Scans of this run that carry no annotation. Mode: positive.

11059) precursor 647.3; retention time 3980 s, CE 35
410.3:7 413.5:5 414.4:22 420.3:5 437.2:28 438.2:100 455.1:20 456.3:49 497.3:5 566.4:5
612.3:49 629.1:10 630.3:56 632.1:4

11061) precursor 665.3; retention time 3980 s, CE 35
211.2:18 339.3:14 425.3:16 453.2:14 455.3:52 463.0:14 473.3:23 505.1:14 560.9:18 588.7:21
629.3:45 646.7:85 647.5:100 648.3:28

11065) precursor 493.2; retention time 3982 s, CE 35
257.1:2 301.1:100 331.3:4 351.3:8 352.3:4 447.0:2 449.3:3 474.8:5 475.5:6

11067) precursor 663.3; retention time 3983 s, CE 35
247.2:9 337.3:13 453.2:18 471.4:13 483.0:10 529.2:9 607.2:10 612.5:8 617.5:12 622.3:6
627.0:23 627.8:11 636.6:7 645.2:100

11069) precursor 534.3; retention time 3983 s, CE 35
184.0:100 516.3:51

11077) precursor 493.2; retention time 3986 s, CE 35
257.0:2 278.2:2 301.2:100 351.3:7 352.3:18 475.3:5

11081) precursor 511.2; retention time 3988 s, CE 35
269.0:4 296.4:2 301.1:3 319.2:100 323.4:3 324.3:3 337.1:2 339.3:3 349.3:3 419.2:2
421.3:3 475.2:5 492.5:6 493.4:10

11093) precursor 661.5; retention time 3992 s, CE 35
333.3:16 369.3:100 466.0:13 469.3:10 499.2:13 507.2:15 543.5:13 558.9:13 602.6:11 621.0:18
625.2:20 629.8:16 643.2:84 644.6:14

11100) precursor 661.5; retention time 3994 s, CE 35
211.0:11 295.2:11 333.3:14 369.2:90 451.3:17 517.2:13 541.4:12 557.5:11 567.3:15 580.7:11
638.9:11 642.7:26 643.3:100 644.4:28

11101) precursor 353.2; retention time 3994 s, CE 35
181.1:3 194.9:54 225.1:18 227.2:3 241.1:4 242.2:4 279.1:4 308.4:4 317.1:5 318.3:5
321.3:4 334.5:10 335.2:100 336.2:4

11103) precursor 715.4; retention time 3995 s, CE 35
227.0:26 348.4:11 349.2:67 366.4:14 367.1:78 384.3:23 385.1:100 539.1:11 556.3:15 557.1:45
587.1:41 679.2:12 696.2:18 697.2:34

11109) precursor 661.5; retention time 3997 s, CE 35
211.1:6 351.3:10 353.5:11 369.3:31 386.1:6 451.0:8 469.5:14 497.5:9 527.4:5 619.4:5
625.4:28 643.1:100 644.1:26 646.4:7

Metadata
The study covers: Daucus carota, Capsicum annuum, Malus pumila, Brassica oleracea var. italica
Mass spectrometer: LTQ-FT (Thermo Fisher Scientific)
Run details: tissue: fruit; isolate: KDRI2022_SE62_KP006; organism: Solanum melongena
Study: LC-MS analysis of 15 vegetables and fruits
